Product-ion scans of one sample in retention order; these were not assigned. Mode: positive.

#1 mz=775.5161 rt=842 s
[103.0388]=0.03
[127.0386]=0.03
[203.0512]=0.03
[239.2369]=0.04
[313.2686]=0.11
[314.2750]=0.05
[335.2605]=0.08
[336.2621]=0.03
[475.3297]=0.04
[497.2413]=0.03
[497.3072]=1.00
[498.3103]=0.22
[499.3125]=0.05
[519.2928]=0.67
[520.2961]=0.24
[521.3043]=0.05
[613.4830]=0.03

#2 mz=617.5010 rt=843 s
[109.0989]=0.51
[123.1174]=0.32
[149.1357]=0.24
[159.1157]=0.37
[163.1497]=0.37
[261.2191]=0.43
[289.2501]=0.24
[335.2602]=0.35
[337.2738]=1.00
[338.2752]=0.27
[339.2858]=0.35
[413.9774]=0.26
[455.9899]=0.34
[476.0001]=0.32
[477.9930]=0.55
[540.0046]=0.98
[558.0106]=0.36
[599.4981]=0.30

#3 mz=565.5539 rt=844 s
[111.1143]=0.03
[233.1452]=0.02
[281.2970]=0.15
[282.2299]=0.03
[282.2775]=1.00
[283.2799]=0.21
[284.2862]=0.04
[299.3060]=0.19
[300.3071]=0.05
[309.3264]=0.13
[310.3101]=0.81
[311.3098]=0.12
[312.3282]=0.03
[327.3372]=0.15
[328.3454]=0.04

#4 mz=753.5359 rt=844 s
[107.0840]=0.09
[109.0935]=0.08
[139.1132]=0.05
[149.1329]=0.06
[163.1507]=0.05
[175.1438]=0.05
[239.2391]=0.10
[243.2200]=0.05
[261.2214]=0.35
[262.2254]=0.11
[313.2733]=1.00
[314.2750]=0.24
[335.2569]=0.66
[336.2606]=0.13
[345.2400]=0.08
[573.4853]=0.18
[574.4883]=0.06
[647.4214]=0.17

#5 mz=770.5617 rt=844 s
[109.0989]=0.11
[147.1142]=0.05
[149.0948]=0.06
[187.1499]=0.06
[195.0920]=0.09
[243.2115]=0.08
[261.2206]=0.23
[262.2195]=0.06
[277.1811]=0.08
[313.2718]=1.00
[314.2782]=0.25
[335.2548]=0.61
[336.2583]=0.12
[497.2829]=0.06
[519.2952]=0.09
[573.4909]=0.14
[574.4832]=0.09
[643.4521]=0.12

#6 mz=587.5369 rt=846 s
[93.0587]=0.13
[95.0825]=0.13
[145.1024]=0.11
[159.1101]=0.15
[173.1332]=0.13
[257.2465]=0.11
[261.2209]=0.44
[313.2705]=1.00
[335.2545]=0.42
[393.9614]=0.17
[455.9930]=0.24
[476.0017]=0.21
[558.0144]=0.79

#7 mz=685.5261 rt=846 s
[81.0492]=0.08
[109.1035]=0.09
[139.1118]=0.08
[147.1134]=0.07
[163.1494]=0.13
[179.1416]=0.08
[195.0967]=0.14
[251.1252]=0.11
[263.2373]=0.09
[289.1085]=0.08
[303.2717]=0.14
[331.2639]=1.00
[332.2637]=0.19
[337.2776]=0.14
[338.2761]=0.11
[575.4998]=0.23
[683.5408]=0.41
[685.5317]=0.27

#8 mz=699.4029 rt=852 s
[119.0848]=0.88
[123.0411]=1.00
[135.1128]=0.88
[145.1046]=0.60
[161.1378]=0.61
[219.1751]=0.61
[261.1378]=0.60
[275.1991]=0.60
[351.1742]=0.75
[355.0664]=0.83
[575.4924]=0.90
[697.3987]=0.81
[697.5911]=0.92

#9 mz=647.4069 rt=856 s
[97.0675]=0.05
[175.0123]=0.07
[189.1334]=0.05
[387.1520]=0.05
[423.1609]=0.14
[424.1763]=0.05
[443.3492]=0.06
[479.2290]=0.32
[480.2349]=0.14
[535.2964]=1.00
[536.2990]=0.39
[537.2718]=0.11
[537.3202]=0.07
[538.2996]=0.05
[591.2683]=0.07
[591.3591]=0.91
[592.3711]=0.30
[593.3538]=0.17

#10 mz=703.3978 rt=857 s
[117.9560]=0.04
[123.0369]=0.04
[483.2179]=0.08
[484.2171]=0.07
[549.3337]=0.04
[575.5056]=0.07
[645.2897]=0.05
[645.3758]=0.15
[646.3631]=0.04
[647.3747]=0.06
[671.3832]=1.00
[672.3875]=0.44
[673.3936]=0.13
[685.3992]=0.14
[700.4044]=0.08
[700.6035]=0.05
[701.4287]=0.32
[701.5456]=0.04

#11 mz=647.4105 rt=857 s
[291.0838]=0.03
[347.1346]=0.05
[367.1135]=0.04
[423.1716]=0.16
[424.1770]=0.04
[479.2344]=0.51
[480.2367]=0.11
[481.2123]=0.03
[535.2974]=1.00
[536.2435]=0.04
[536.3004]=0.40
[537.2797]=0.03
[537.3030]=0.05
[591.2783]=0.03
[591.3586]=0.88
[592.3625]=0.30
[593.3229]=0.03
[593.3667]=0.06

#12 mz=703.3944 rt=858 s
[221.1084]=0.02
[277.0604]=0.05
[293.0954]=0.02
[483.2309]=0.08
[484.2272]=0.04
[497.2787]=0.06
[605.3682]=0.04
[631.3143]=0.06
[645.3616]=0.13
[646.3771]=0.04
[647.3500]=0.05
[655.3519]=0.03
[671.3819]=1.00
[672.3879]=0.42
[673.3890]=0.09
[685.3962]=0.12
[686.3959]=0.08
[701.4299]=0.20

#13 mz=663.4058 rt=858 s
[383.1405]=0.14
[384.1406]=0.04
[439.1551]=0.11
[439.2011]=0.40
[440.2038]=0.06
[441.2036]=0.04
[493.2435]=0.08
[495.2650]=1.00
[496.2260]=0.08
[496.2681]=0.41
[497.2645]=0.06
[551.3203]=0.63
[552.3326]=0.24
[553.3369]=0.06
[605.3793]=0.04
[607.3509]=0.37
[608.3613]=0.20
[609.3650]=0.06

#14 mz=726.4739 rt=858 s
[479.2451]=0.09
[495.2563]=0.09
[496.2769]=0.09
[535.2966]=0.13
[551.3369]=0.07
[552.3335]=0.07
[591.3557]=0.35
[592.3547]=0.11
[597.4960]=0.07
[598.4794]=0.08
[607.3896]=0.07
[608.3989]=0.07
[647.4213]=1.00
[648.4297]=0.44
[649.4245]=0.09
[685.4340]=0.43
[686.4301]=0.18
[687.4521]=0.09

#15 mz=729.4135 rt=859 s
[151.1472]=0.12
[175.1437]=0.10
[195.1417]=0.21
[277.1823]=0.10
[313.2797]=0.36
[314.2823]=0.10
[535.3025]=0.14
[551.5040]=0.12
[591.3528]=0.37
[592.3568]=0.14
[647.4170]=1.00
[648.4247]=0.89
[649.4299]=0.32
[683.4250]=0.38
[684.4352]=0.12
[685.4309]=0.59
[686.4370]=0.51
[687.4414]=0.15

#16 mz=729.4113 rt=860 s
[111.0458]=0.04
[231.1714]=0.04
[255.1254]=0.04
[313.2759]=0.18
[535.2944]=0.04
[551.4982]=0.05
[591.3003]=0.04
[591.3611]=0.17
[592.3669]=0.09
[647.4242]=0.24
[648.4301]=0.20
[649.3279]=0.04
[649.4261]=0.05
[683.4228]=0.04
[685.4338]=0.37
[686.4388]=0.18
[687.4354]=0.05
[729.4221]=1.00

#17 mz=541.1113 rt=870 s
[119.0872]=0.15
[141.0896]=0.15
[167.0584]=0.50
[256.2647]=1.00
[258.2675]=0.20
[264.2639]=0.16
[283.2658]=0.25
[284.2762]=0.25
[284.3027]=0.38
[295.1266]=0.17
[295.1512]=0.14
[299.0594]=0.37
[300.0564]=0.27
[301.0598]=0.39
[311.2981]=0.47
[312.2957]=0.19

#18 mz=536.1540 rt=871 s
[149.0415]=0.09
[167.0538]=0.37
[225.0422]=0.08
[237.1095]=0.08
[239.0913]=0.10
[262.2538]=0.27
[281.0484]=0.21
[282.2779]=0.21
[299.0599]=1.00
[300.0626]=0.22
[301.0604]=0.12
[336.8061]=0.10
[344.9755]=0.10
[345.9788]=0.08
[359.0267]=0.17
[381.7993]=0.08
[415.0388]=0.09
[416.0319]=0.11

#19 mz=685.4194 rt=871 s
[123.0824]=1.00
[138.0622]=0.68
[140.0728]=0.62
[175.1443]=0.92
[195.0982]=0.84
[209.0734]=0.86
[259.2079]=0.68
[308.2866]=0.78
[325.0637]=0.62
[573.4833]=0.87
[575.4924]=0.70
[576.5155]=0.93
[683.5836]=0.65

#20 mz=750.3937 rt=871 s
[91.0575]=0.03
[134.9807]=0.07
[181.0825]=0.03
[209.0907]=0.03
[248.2408]=0.03
[265.0953]=0.03
[277.1773]=0.04
[381.0766]=0.03
[619.4709]=0.09
[620.4626]=0.06
[647.4165]=0.03
[654.3431]=0.04
[693.3513]=0.05
[709.3809]=1.00
[710.3886]=0.38
[711.3781]=0.48
[712.3864]=0.07
[731.4641]=0.04

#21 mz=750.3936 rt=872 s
[134.9826]=0.06
[137.0563]=0.03
[209.0803]=0.03
[495.2932]=0.06
[497.3017]=0.04
[619.4612]=0.08
[620.4775]=0.03
[637.4754]=0.04
[693.3640]=0.04
[702.4048]=0.03
[703.4144]=0.04
[709.3813]=1.00
[710.3858]=0.48
[711.3762]=0.66
[712.3858]=0.17
[731.4538]=0.03
[732.4661]=0.03
[750.3997]=0.04

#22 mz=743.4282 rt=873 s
[97.0659]=0.05
[137.0962]=0.05
[181.0833]=0.05
[203.0627]=0.05
[253.1086]=0.06
[303.0756]=0.05
[313.2739]=0.05
[504.0697]=0.05
[569.2906]=0.05
[569.3216]=0.05
[647.4019]=0.05
[683.4105]=0.07
[685.4291]=0.06
[702.3993]=0.21
[740.3504]=0.05
[741.4625]=0.20
[741.6582]=0.07
[743.4330]=1.00

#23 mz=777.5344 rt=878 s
[163.0661]=0.16
[219.2090]=0.19
[253.1038]=0.14
[255.1157]=0.13
[291.2341]=0.14
[313.2610]=0.14
[329.1846]=0.14
[393.1977]=0.17
[497.3063]=1.00
[498.3145]=0.22
[499.3014]=0.19
[521.3063]=0.71
[522.3111]=0.14
[523.3209]=0.18
[583.3954]=0.13

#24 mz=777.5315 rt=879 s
[99.0455]=0.07
[123.0396]=0.09
[175.1489]=0.07
[185.0384]=0.06
[239.2346]=0.04
[243.0807]=0.05
[313.2705]=0.19
[314.2733]=0.05
[337.2771]=0.08
[475.3235]=0.05
[495.3066]=0.09
[497.3066]=1.00
[498.3108]=0.20
[499.3083]=0.06
[521.3065]=0.71
[522.3180]=0.14
[523.3196]=0.05
[775.5377]=0.05

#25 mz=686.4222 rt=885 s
[95.0801]=0.50
[195.0959]=0.65
[217.0048]=0.60
[277.1424]=0.75
[575.4998]=0.85
[576.5034]=1.00

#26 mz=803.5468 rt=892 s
[111.0790]=0.29
[117.9610]=0.22
[209.0781]=0.33
[255.1191]=0.28
[277.1396]=0.29
[335.2569]=0.31
[337.1299]=0.20
[519.2917]=1.00
[525.3267]=0.35
[526.3405]=0.22
[621.4818]=0.24

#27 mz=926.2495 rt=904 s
[167.0532]=0.13
[223.0680]=0.17
[239.0943]=0.11
[281.0512]=0.12
[285.0114]=0.11
[299.0589]=0.51
[301.0564]=0.17
[355.0710]=1.00
[356.0708]=0.45
[357.0668]=0.14
[359.0281]=0.34
[360.0239]=0.26
[371.0977]=0.50
[372.1044]=0.15
[373.0861]=0.18
[429.0883]=0.31
[430.0942]=0.13
[445.1254]=0.12

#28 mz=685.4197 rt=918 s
[158.9635]=0.66
[177.0805]=0.62
[195.0965]=0.62
[221.0997]=0.57
[411.1698]=0.70
[683.4308]=1.00

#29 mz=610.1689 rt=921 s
[149.0441]=0.16
[167.0516]=0.29
[221.0846]=0.18
[225.0393]=0.13
[239.0940]=0.66
[240.0990]=0.27
[281.0516]=0.13
[285.0088]=0.61
[286.0158]=0.14
[299.0609]=0.80
[301.0551]=0.14
[355.0681]=1.00
[356.0708]=0.32
[357.0710]=0.21
[415.0369]=0.22
[419.0002]=0.19
[420.9982]=0.12
[607.5211]=0.14

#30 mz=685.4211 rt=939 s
[187.1535]=1.00
[197.0779]=0.90
[219.1039]=0.83
[253.0988]=0.92

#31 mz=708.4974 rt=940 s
[383.1348]=0.03
[439.2029]=0.32
[440.2047]=0.04
[495.2664]=0.95
[496.2708]=0.34
[497.2740]=0.06
[551.3286]=1.00
[552.3326]=0.31
[553.2769]=0.03
[553.3335]=0.10
[607.3898]=0.81
[608.3922]=0.32
[609.3947]=0.06
[610.3815]=0.02
[663.3705]=0.03
[663.4496]=0.45
[664.4574]=0.19
[665.4630]=0.06

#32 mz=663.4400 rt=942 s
[147.1201]=0.04
[383.1389]=0.15
[384.1359]=0.04
[439.2012]=0.42
[440.2074]=0.10
[495.2650]=1.00
[496.2678]=0.35
[497.2778]=0.06
[551.3279]=0.54
[552.3359]=0.15
[553.3349]=0.06
[607.3932]=0.28
[608.3884]=0.09
[609.3931]=0.04

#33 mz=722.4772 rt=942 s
[439.1989]=0.11
[440.2001]=0.04
[495.2645]=0.34
[496.2734]=0.04
[551.3267]=0.25
[552.3412]=0.13
[553.3250]=0.03
[607.3917]=0.21
[608.4000]=0.09
[609.3896]=0.03
[663.4527]=0.13
[664.4476]=0.06
[685.4356]=1.00
[686.4360]=0.04

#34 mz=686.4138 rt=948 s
[685.4340]=1.00
[686.4379]=0.46

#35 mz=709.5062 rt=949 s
[383.1433]=0.03
[439.2036]=0.15
[440.2061]=0.06
[495.1928]=0.04
[495.2657]=1.00
[496.2683]=0.40
[497.2664]=0.06
[551.3278]=1.00
[552.3303]=0.34
[553.3333]=0.08
[607.2858]=0.02
[607.3904]=0.69
[608.3958]=0.27
[609.3975]=0.08
[663.4529]=0.33
[664.4550]=0.19
[665.4565]=0.04

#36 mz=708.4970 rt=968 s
[109.0992]=0.04
[123.0383]=0.03
[383.1397]=0.06
[439.2011]=0.17
[495.2647]=1.00
[496.2634]=0.33
[497.2731]=0.04
[551.2394]=0.04
[551.3242]=0.89
[552.3325]=0.29
[553.3311]=0.06
[597.4762]=0.07
[607.3033]=0.04
[607.3898]=0.64
[608.3934]=0.15
[663.4499]=0.41
[664.4607]=0.19
[665.4498]=0.04

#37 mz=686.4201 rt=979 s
[125.0259]=0.74
[167.0510]=0.82
[193.0824]=0.61
[269.1366]=0.65
[325.0518]=0.70
[335.1512]=0.70
[359.0247]=1.00
[371.1453]=0.61
[521.2898]=0.66

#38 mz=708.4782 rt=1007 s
[123.0415]=0.07
[153.0527]=0.05
[197.0776]=0.05
[439.2003]=0.20
[495.1849]=0.07
[495.2680]=1.00
[496.2732]=0.35
[497.2772]=0.08
[551.3287]=0.80
[552.3303]=0.44
[553.3351]=0.07
[575.4990]=0.05
[597.4889]=0.08
[607.3918]=0.61
[608.3979]=0.22
[609.4004]=0.13
[663.4496]=0.33
[664.4488]=0.16

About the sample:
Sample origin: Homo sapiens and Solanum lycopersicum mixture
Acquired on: maXis
Preparation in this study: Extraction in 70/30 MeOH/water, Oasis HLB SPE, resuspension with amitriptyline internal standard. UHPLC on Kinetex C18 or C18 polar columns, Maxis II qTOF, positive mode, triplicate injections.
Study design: Benchmark dataset of defined mixtures of four extracts (NIST human serum, two human fecal samples, tomato seedling) at different ratios, run in triplicate. Three chromatographic conditions were run on a qTOF to test ordination methods.
Material: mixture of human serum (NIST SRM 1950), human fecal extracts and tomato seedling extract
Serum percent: 0
Extract: 70/30 methanol/water, SPE Oasis HLB
Study: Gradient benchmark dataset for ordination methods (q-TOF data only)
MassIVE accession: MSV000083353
